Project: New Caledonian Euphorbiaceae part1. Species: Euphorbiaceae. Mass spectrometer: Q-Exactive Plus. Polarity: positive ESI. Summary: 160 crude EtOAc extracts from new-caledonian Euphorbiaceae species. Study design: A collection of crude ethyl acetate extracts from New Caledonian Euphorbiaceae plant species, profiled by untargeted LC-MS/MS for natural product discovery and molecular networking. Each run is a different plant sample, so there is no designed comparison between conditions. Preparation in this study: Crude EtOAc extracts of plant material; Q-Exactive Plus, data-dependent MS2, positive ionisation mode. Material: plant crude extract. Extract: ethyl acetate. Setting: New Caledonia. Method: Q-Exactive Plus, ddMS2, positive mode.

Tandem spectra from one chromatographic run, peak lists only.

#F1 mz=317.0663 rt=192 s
{302.043, 100}
{303.046, 11}
{317.066, 92}

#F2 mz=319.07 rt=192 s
{302.042, 8}
{303.046, 100}
{304.047, 38}
{319.071, 35}

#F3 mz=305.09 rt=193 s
{147.044, 12}
{148.047, 14}
{168.005, 15}
{169.009, 11}
{183.029, 94}
{184.032, 100}
{185.034, 28}
{186.016, 6}
{187.019, 5}
{305.092, 5}

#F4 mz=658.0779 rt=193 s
{147.044, 22}
{391.034, 14}
{392.035, 4}
{402.938, 20}
{522.993, 7}
{627.036, 69}
{628.040, 37}
{642.059, 100}
{643.063, 69}
{644.065, 11}
{658.080, 9}

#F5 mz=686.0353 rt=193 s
{63.988, 7}
{388.996, 11}
{402.974, 5}
{627.993, 100}
{628.997, 21}
{643.017, 26}
{644.019, 6}
{655.989, 78}
{656.992, 19}
{671.012, 94}
{672.015, 25}

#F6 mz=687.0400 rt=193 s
{388.997, 14}
{402.976, 5}
{627.995, 100}
{628.998, 52}
{630.000, 7}
{643.018, 23}
{644.020, 14}
{655.990, 69}
{656.993, 47}
{657.996, 7}
{671.013, 72}
{672.016, 53}
{673.018, 7}

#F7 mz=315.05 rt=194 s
{121.027, 8}
{165.019, 6}
{175.003, 11}
{193.014, 16}
{221.009, 30}
{239.019, 27}
{244.037, 5}
{255.030, 8}
{272.032, 37}
{273.040, 16}
{283.025, 6}
{287.056, 45}
{288.059, 6}
{300.027, 52}
{301.035, 100}
{302.043, 42}
{315.051, 51}

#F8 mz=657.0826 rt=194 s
{626.051, 8}
{627.038, 57}
{628.040, 8}
{642.061, 100}
{643.063, 18}
{657.084, 14}

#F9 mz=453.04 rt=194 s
{114.092, 7}
{343.962, 8}
{370.985, 10}
{373.972, 6}
{387.954, 15}
{388.997, 100}
{389.999, 17}
{398.981, 7}
{402.975, 52}
{403.981, 10}
{407.008, 32}
{408.010, 5}
{416.993, 9}

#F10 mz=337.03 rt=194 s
{63.933, 13}
{107.049, 15}
{231.103, 6}
{294.013, 32}
{295.020, 4}
{323.016, 100}
{337.032, 5}

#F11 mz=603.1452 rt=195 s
{114.091, 17}
{217.046, 100}
{232.070, 53}
{233.075, 5}
{427.135, 30}
{603.143, 4}

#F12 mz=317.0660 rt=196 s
{302.042, 100}
{303.045, 10}
{317.065, 87}

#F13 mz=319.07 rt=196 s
{302.042, 7}
{303.045, 100}
{304.047, 35}
{319.071, 33}

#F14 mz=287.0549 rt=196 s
{193.049, 2}
{195.092, 2}
{244.037, 5}
{272.031, 42}
{273.036, 6}
{287.055, 100}

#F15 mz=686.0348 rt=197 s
{388.995, 12}
{627.994, 100}
{628.996, 15}
{643.018, 19}
{655.988, 67}
{656.990, 16}
{671.012, 73}
{672.013, 15}

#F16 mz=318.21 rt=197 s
{185.133, 4}
{299.201, 15}
{300.204, 5}
{302.042, 26}
{303.045, 100}
{304.047, 11}

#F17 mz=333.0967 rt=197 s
{107.049, 33}
{121.029, 14}
{167.034, 6}
{177.054, 10}
{182.021, 5}
{183.029, 39}
{184.031, 4}
{193.049, 46}
{194.053, 4}
{195.029, 8}
{197.044, 100}
{198.015, 5}
{198.048, 5}
{211.061, 5}
{213.039, 88}
{216.026, 12}
{255.065, 8}
{256.073, 26}
{257.076, 4}
{259.096, 37}
{272.032, 10}
{272.066, 13}
{286.083, 7}
{287.055, 47}
{287.091, 5}
{288.058, 5}
{333.094, 5}

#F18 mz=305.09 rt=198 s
{107.049, 5}
{147.044, 12}
{148.047, 14}
{168.005, 11}
{169.009, 8}
{183.029, 97}
{184.032, 100}
{185.033, 27}
{186.016, 8}
{187.019, 7}
{305.092, 5}

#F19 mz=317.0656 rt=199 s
{302.042, 100}
{303.045, 10}
{317.065, 90}

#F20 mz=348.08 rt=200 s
{301.034, 6}
{332.052, 100}
{333.056, 35}
{334.058, 4}
{348.079, 33}

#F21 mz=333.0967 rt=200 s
{163.039, 15}
{168.005, 7}
{177.055, 25}
{182.021, 7}
{183.029, 70}
{197.044, 100}
{198.048, 6}
{333.096, 6}

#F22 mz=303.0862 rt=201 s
{107.049, 6}
{147.044, 13}
{163.039, 7}
{167.034, 15}
{168.005, 11}
{183.029, 100}
{184.032, 5}
{229.086, 10}
{303.086, 10}

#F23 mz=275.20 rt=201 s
{55.055, 18}
{67.055, 28}
{69.070, 21}
{79.055, 18}
{81.070, 34}
{83.086, 17}
{91.054, 36}
{93.070, 33}
{95.086, 31}
{105.070, 72}
{107.086, 37}
{109.101, 20}
{117.070, 14}
{119.086, 61}
{121.101, 23}
{131.085, 22}
{133.101, 100}
{135.116, 14}
{145.101, 30}
{147.117, 58}
{149.096, 20}
{159.117, 24}
{161.132, 18}
{163.112, 14}
{173.132, 13}
{239.180, 10}
{257.189, 12}
{275.200, 95}

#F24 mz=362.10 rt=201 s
{107.049, 12}
{153.018, 10}
{179.034, 10}
{183.029, 100}
{184.032, 18}
{199.023, 19}
{241.049, 60}
{242.053, 19}
{245.080, 17}
{246.083, 4}
{273.075, 11}
{274.079, 4}
{301.070, 6}

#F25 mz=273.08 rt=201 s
{147.044, 8}
{153.018, 14}
{179.034, 17}
{185.060, 4}
{213.055, 5}
{216.074, 5}
{241.049, 100}
{242.053, 11}
{245.081, 24}

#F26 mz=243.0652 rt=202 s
{149.023, 88}
{150.026, 7}
{215.070, 100}
{216.073, 12}
{243.065, 13}

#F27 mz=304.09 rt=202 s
{107.049, 17}
{147.044, 13}
{163.039, 20}
{164.042, 4}
{167.034, 43}
{168.005, 10}
{168.037, 9}
{181.050, 4}
{183.029, 100}
{184.032, 19}
{186.016, 8}
{229.086, 24}
{230.089, 8}
{257.080, 6}

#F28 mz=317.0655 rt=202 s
{302.042, 100}
{303.045, 12}
{317.065, 92}

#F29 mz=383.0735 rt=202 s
{238.987, 5}
{256.999, 5}
{314.995, 5}
{324.980, 8}
{340.997, 7}
{342.989, 100}
{359.992, 14}
{361.000, 68}

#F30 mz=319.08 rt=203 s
{107.049, 62}
{135.044, 8}
{168.005, 4}
{179.034, 19}
{183.029, 58}
{241.049, 100}
{242.053, 10}
{245.081, 22}
{258.052, 9}
{272.068, 5}
{273.075, 7}
{303.045, 7}
